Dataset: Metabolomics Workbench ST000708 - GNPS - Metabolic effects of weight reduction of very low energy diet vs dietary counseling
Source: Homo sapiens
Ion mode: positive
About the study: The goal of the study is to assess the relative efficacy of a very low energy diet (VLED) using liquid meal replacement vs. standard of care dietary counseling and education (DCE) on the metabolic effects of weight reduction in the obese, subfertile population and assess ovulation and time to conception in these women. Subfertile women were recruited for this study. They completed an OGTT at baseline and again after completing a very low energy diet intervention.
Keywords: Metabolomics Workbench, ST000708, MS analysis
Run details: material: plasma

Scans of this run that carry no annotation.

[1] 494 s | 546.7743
strong (>30%): 261.1527 276.1705 529.4421 529.4641
medium (5-30%): 235.1710 247.1633 473.4291 475.4243 529.3384
weak (<5%): 235.1931

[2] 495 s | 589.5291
strong (>30%): 59.0631 589.5291
weak (<5%): 314.2361 572.4359

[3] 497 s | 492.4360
strong (>30%): 102.1287
medium (5-30%): 149.0609 363.1722 419.2377 419.3598 475.3004 475.4121
weak (<5%): 107.0483 251.0508 307.1100

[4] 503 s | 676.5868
strong (>30%): 616.1757
medium (5-30%): 355.3195 577.4850 641.5594 659.5542
weak (<5%): 287.2325 557.1544 617.1634

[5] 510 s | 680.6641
strong (>30%): 575.5030 607.3896 663.4558 680.6645
medium (5-30%): 59.0624 381.3052 383.3126 407.3123 409.3308 435.3495 439.1945 491.4076 495.2670 547.4778 551.3259 603.5333
weak (<5%): 381.2872 678.5108

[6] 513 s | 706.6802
strong (>30%): 706.6865
medium (5-30%): 59.0627 409.3213 435.3418 519.4298 573.4910 630.6221 671.5607
weak (<5%): 100.1105 174.1581 263.2410 291.2765 322.3007 385.3256 463.3544 463.3817 491.4035 519.4506 573.5175 591.5203 629.5253 629.5714

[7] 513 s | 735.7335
strong (>30%): 735.7369
medium (5-30%): 88.1131 630.6197 648.6277
weak (<5%): 184.0712 264.2890 282.2790 479.3524 550.8161 630.5899 676.1047

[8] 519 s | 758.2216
strong (>30%): 758.2202
medium (5-30%): 281.0503 341.0177 355.0689 415.0363 429.0872 503.1052
weak (<5%): 147.0649 184.0725 207.0310 221.0836 266.9993 295.1021 326.9644 741.1974 755.7946

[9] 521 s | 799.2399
strong (>30%): 59.0631 391.2802 392.2931
medium (5-30%): 149.0205 167.0293 391.3134 392.3099 414.2870 499.3853 523.3873 543.4225 580.5219 736.1230 737.4446 739.0916 739.5977 750.6086 781.6119

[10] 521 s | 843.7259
strong (>30%): 843.7244
medium (5-30%): 184.0728
weak (<5%): 544.4196 549.4891 549.5146 577.5221 587.4585 658.5764 702.6431 825.6795 825.7051 825.7599 826.6841

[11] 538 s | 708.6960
strong (>30%): 435.3454 575.5014 708.6959
medium (5-30%): 59.0632 409.3297 411.3455 437.3639 603.5353 673.6116
weak (<5%): 239.2364 263.2399 337.2790 407.3186 463.3740 465.3914 493.4204 519.4512 521.4702 632.6590 690.6705 690.6892 691.5845

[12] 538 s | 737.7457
strong (>30%): 737.7468
medium (5-30%): 88.1133 579.5308 632.6335 702.5703
weak (<5%): 179.0043 264.2670 431.2838 432.2753 434.2677 579.5542 614.6000 614.6281 632.6721 650.6097 650.6468 684.5416 702.6146 720.5052 720.5407 720.5708 720.6060

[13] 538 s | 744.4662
strong (>30%): 599.5009 744.4655
medium (5-30%): 184.0708 272.9231 591.1735 600.5058 603.5506 609.1989
weak (<5%): 216.9014 310.3057 337.2669 593.1832 603.5176 609.1745 627.1910 629.5452

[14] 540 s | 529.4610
strong (>30%): 529.4608
medium (5-30%): 219.1723 235.1680 487.4534
weak (<5%): 57.0726 85.1038 161.0966 163.1122 165.0532 167.0643 179.1087 203.1037 217.1621 221.1180 233.1881 259.1675 417.3371 417.3633 527.7883

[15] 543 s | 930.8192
strong (>30%): 603.5312 631.4896
medium (5-30%): 293.2098 895.7345 913.7465

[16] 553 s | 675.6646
strong (>30%): 360.3520 640.6278
medium (5-30%): 675.6650
weak (<5%): 658.6379

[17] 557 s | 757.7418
strong (>30%): 757.7450
medium (5-30%): 100.1125 337.2408 697.5883
weak (<5%): 83.0870 338.2455 398.2916 696.5891

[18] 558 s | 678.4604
strong (>30%): 643.6400
medium (5-30%): 618.1823 642.6395 660.6667
weak (<5%): 361.3566 362.3552 363.3608 641.6326 661.6441

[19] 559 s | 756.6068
strong (>30%): 756.6037
medium (5-30%): 337.2412 696.5833
weak (<5%): 100.1116 397.2917 636.5345 754.1797

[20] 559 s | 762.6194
strong (>30%): 465.3939 491.4114 680.6227
medium (5-30%): 463.3800 517.4305 519.4432 545.4587 547.4728 573.4850 575.5020 601.5187 702.5995 745.6295
weak (<5%): 489.3927 575.5244

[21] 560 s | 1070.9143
strong (>30%): 413.2633 680.6240 1070.9062
weak (<5%): 642.5009

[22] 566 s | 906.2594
strong (>30%): 906.2579
medium (5-30%): 355.0701 429.0869
weak (<5%): 207.0300 221.0827 267.0004 281.0515 295.1042 341.0183 400.9862 415.0360 503.1047 633.5110 871.7495 889.2106 889.2534

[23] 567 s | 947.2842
strong (>30%): 947.2870
weak (<5%): 59.0630 88.1105 102.1303 577.5035 603.5413 615.4932 616.4915 674.5303

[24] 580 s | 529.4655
strong (>30%): 529.4643
medium (5-30%): 219.1748 235.1727 487.4575
weak (<5%): 57.0748 88.1132 163.1188 179.1098 203.1092 221.1189 259.1691 417.3340 487.4402 527.7870

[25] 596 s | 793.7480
strong (>30%): 493.4224 494.4286 495.4407 496.4444 519.4390 520.4441 522.4597 548.4753 550.4904 576.5049 578.5208
medium (5-30%): 521.4564 523.4717 524.4742 547.4731 549.4858 575.5032 577.5195 604.5385 776.6777
weak (<5%): 313.2736 492.4107

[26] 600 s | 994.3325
strong (>30%): 994.3296
medium (5-30%): 221.0798 281.0484 295.1025 369.1217 849.6949 851.7023
weak (<5%): 207.0275 355.0676 443.1288 649.4969 680.4702 849.6553 900.7117 977.2721 977.7411

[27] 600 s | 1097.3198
strong (>30%): 1097.3232
medium (5-30%): 850.7015 885.6676
weak (<5%): 59.0613 226.9844 1037.5432

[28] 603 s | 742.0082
strong (>30%): 742.0069
medium (5-30%): 577.8516 659.9260
weak (<5%): 576.8578

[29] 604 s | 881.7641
strong (>30%): 197.0803 864.6920
medium (5-30%): 149.1308 198.0830 237.1113 263.1261 782.6129 799.6699 846.6929
weak (<5%): 81.0719 121.1019 135.1180 163.1475 177.1639 201.1642 217.1952 231.1000 535.3713 604.4411 714.5510 740.5608 846.6628

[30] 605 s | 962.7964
strong (>30%): 877.7195 902.7193
medium (5-30%): 600.4890 675.5170 800.6725 877.7791 902.6279 902.6572 904.7427 927.7902 927.8232 945.7743 945.8247
weak (<5%): 59.0609 577.5088 599.4983 603.5397 799.6984 904.7076

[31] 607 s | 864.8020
strong (>30%): 864.7951
medium (5-30%): 88.1125
weak (<5%): 577.5175 583.4656 584.4767 588.5035 600.5089 861.9375

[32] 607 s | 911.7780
strong (>30%): 826.6920 911.7728
weak (<5%): 59.0618 655.5174 818.4891 864.7236 875.6496 908.7299

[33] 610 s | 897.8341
strong (>30%): 575.5026 576.5059 598.4910 600.5051 602.5205 624.5034 626.5225 880.7460
medium (5-30%): 287.2366 313.2586 339.2903 549.4861 550.4913 574.4949 597.4865 599.5016 601.5162 623.5023 625.5192 652.5385 862.7351
weak (<5%): 604.5353

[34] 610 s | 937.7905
strong (>30%): 852.7161 937.7947
weak (<5%): 59.0640 576.5057 624.4970 851.7174

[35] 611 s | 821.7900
strong (>30%): 522.4603 523.4722 524.4758 547.4720 548.4757 550.4908 576.5074 578.5223
medium (5-30%): 520.4412 521.4568 549.4875 552.5065 575.5032 577.5188 604.5383 804.7108
weak (<5%): 519.4400 551.5024 603.5364 819.1269

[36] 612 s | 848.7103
strong (>30%): 548.4762 549.4821 550.4910 551.4950 574.4914 575.4974 576.5074 577.5104 602.5231 603.5276 831.7335
medium (5-30%): 547.4706 573.4890 601.5214 604.5383 605.5400 813.7230 846.0507
weak (<5%): 578.5237 579.5264

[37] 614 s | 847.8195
strong (>30%): 548.4755 549.4879 550.4912 573.4876 574.4917 575.5034 576.5070 602.5225 830.7311
medium (5-30%): 547.4721 551.5028 552.5062 577.5212 578.5215 601.5195 604.5383 812.7196
weak (<5%): 546.4601 603.5344 845.0601

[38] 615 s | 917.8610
strong (>30%): 88.1117
medium (5-30%): 89.1170 100.1110 325.2118 606.5715 615.4926 618.5620 637.4263 639.5052 827.6534 851.7132 900.7331
weak (<5%): 641.5191 661.4141

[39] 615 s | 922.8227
strong (>30%): 601.5203 623.5037 625.5193 905.7625
medium (5-30%): 287.2367 313.2558 337.2758 339.2922 575.5029 603.5334 649.5200 651.5359
weak (<5%): 203.1799 269.2268 599.5083 627.5390 887.7526 919.8369

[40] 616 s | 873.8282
strong (>30%): 573.4879 574.4915 575.5033 576.5059 578.5226 599.5037 600.5070 602.5215 856.7479
medium (5-30%): 577.5189 601.5198 604.5378 838.7377 870.9854
weak (<5%): 261.2213 263.2372 313.2736 550.4927

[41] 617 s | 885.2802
strong (>30%): 563.5029 564.5068 573.4913 574.4908 575.5145 576.5084 580.8284 599.4993 600.5060 612.8834 856.7553 868.7639 885.2821
medium (5-30%): 538.4829 577.5187 578.5281 581.8336 586.4848 601.5159 602.5044 626.5149 867.7699

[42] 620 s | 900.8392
strong (>30%): 600.5074 601.5133 602.5234 603.5281 883.7670
medium (5-30%): 576.5072 577.5097 596.8579 599.5027 604.5383 605.5410 626.5222 627.5270 629.5443 865.7574 897.9173
weak (<5%): 550.4915 551.4965 575.5042 578.5240 597.8637 598.4914

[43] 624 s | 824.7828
strong (>30%): 524.4746 525.4799 550.4912 551.4953 552.5048 553.5067 578.5207 579.5271
medium (5-30%): 522.4609 523.4706 549.4833 577.5211 807.7331
weak (<5%): 581.5382 607.5623

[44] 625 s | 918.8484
strong (>30%): 613.8917 614.8959
medium (5-30%): 88.1133 612.8876 615.8972 918.8477

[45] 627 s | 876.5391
strong (>30%): 575.5025 576.5060 577.5109 578.5211 579.5246 602.5223 603.5259 859.7659
medium (5-30%): 601.5189 604.5377 605.5400 841.7524 873.9917

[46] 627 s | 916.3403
strong (>30%): 611.8787 612.8850 613.8911 916.3392
medium (5-30%): 610.8727
weak (<5%): 614.8955

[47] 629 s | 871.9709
strong (>30%): 589.5177 853.7443
medium (5-30%): 575.5241 601.5212

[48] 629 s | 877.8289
strong (>30%): 576.5057 577.5111 578.5153 579.5253 580.5294 602.5190 603.5249 604.5299
medium (5-30%): 575.5006 601.5221 605.5420 606.5420 860.7684
weak (<5%): 553.5082 574.4907 581.5441 582.5403 842.7642

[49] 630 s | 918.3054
strong (>30%): 613.8915
medium (5-30%): 612.8852 614.8965

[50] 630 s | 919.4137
strong (>30%): 613.8917 614.8953
medium (5-30%): 615.8984
weak (<5%): 612.8862

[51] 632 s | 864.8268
strong (>30%): 563.5012 564.5067 565.5101 577.5131 578.5208 579.5246 590.5213 591.5242 605.5414
medium (5-30%): 562.4922 566.5194 567.5250 575.5075 576.5040 589.5179 592.5391 593.5424 603.5344 604.5391 847.7620
weak (<5%): 549.4863 551.4939

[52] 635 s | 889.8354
strong (>30%): 576.5037 589.5183 590.5214 591.5336 592.5377 602.5225 604.5377
medium (5-30%): 575.5052 578.5212 587.5033 588.5045 601.5179 603.5336 615.5350 616.5375 618.5509 872.7791
weak (<5%): 566.5187 577.5168 617.5549 854.7704

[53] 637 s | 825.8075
strong (>30%): 551.5023 552.5063
medium (5-30%): 523.4689 524.4747 579.5357 580.5315

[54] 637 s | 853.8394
strong (>30%): 552.5044 553.5091 554.5134 578.5203 579.5253 580.5301
medium (5-30%): 550.4871 551.5004 577.5182 581.5403 582.5418
weak (<5%): 607.5597

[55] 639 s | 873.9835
strong (>30%): 576.5067 593.5010 600.4898 601.4993 602.5261
medium (5-30%): 247.2470 576.5432 856.7795

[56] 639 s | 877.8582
strong (>30%): 576.5066 577.5178 578.5209 580.5370 603.5341 604.5375
medium (5-30%): 575.5032 579.5338 606.5529 860.7780
weak (<5%): 265.2524 605.5496 875.0046

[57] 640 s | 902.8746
strong (>30%): 601.5182 603.5340 605.5469
medium (5-30%): 265.2530 339.2900 575.5040 577.5199 605.1473 629.5511 885.7916
weak (<5%): 263.2378 604.5671 604.9545 867.7814 899.9371

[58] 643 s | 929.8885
strong (>30%): 602.5221 628.5375 629.5500 630.5530 632.5687 912.8084
medium (5-30%): 578.5231 600.5080 601.5185 603.5326 604.5367 605.5496 606.5521 627.5331 631.5663 655.5659 656.5676 894.7905
weak (<5%): 289.2523 577.5168 926.8598

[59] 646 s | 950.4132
strong (>30%): 645.9468 865.7641 950.4053
medium (5-30%): 88.1130 613.8773 613.9268 831.7391 865.7238 868.7418 939.7496 939.7974 947.9205
weak (<5%): 102.1290 613.9070 651.5251 868.7813 890.6879

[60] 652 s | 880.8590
strong (>30%): 578.5208 579.5278 580.5363 581.5405 606.5540 607.5568
medium (5-30%): 577.5159 605.5491
weak (<5%): 551.5018 863.7914
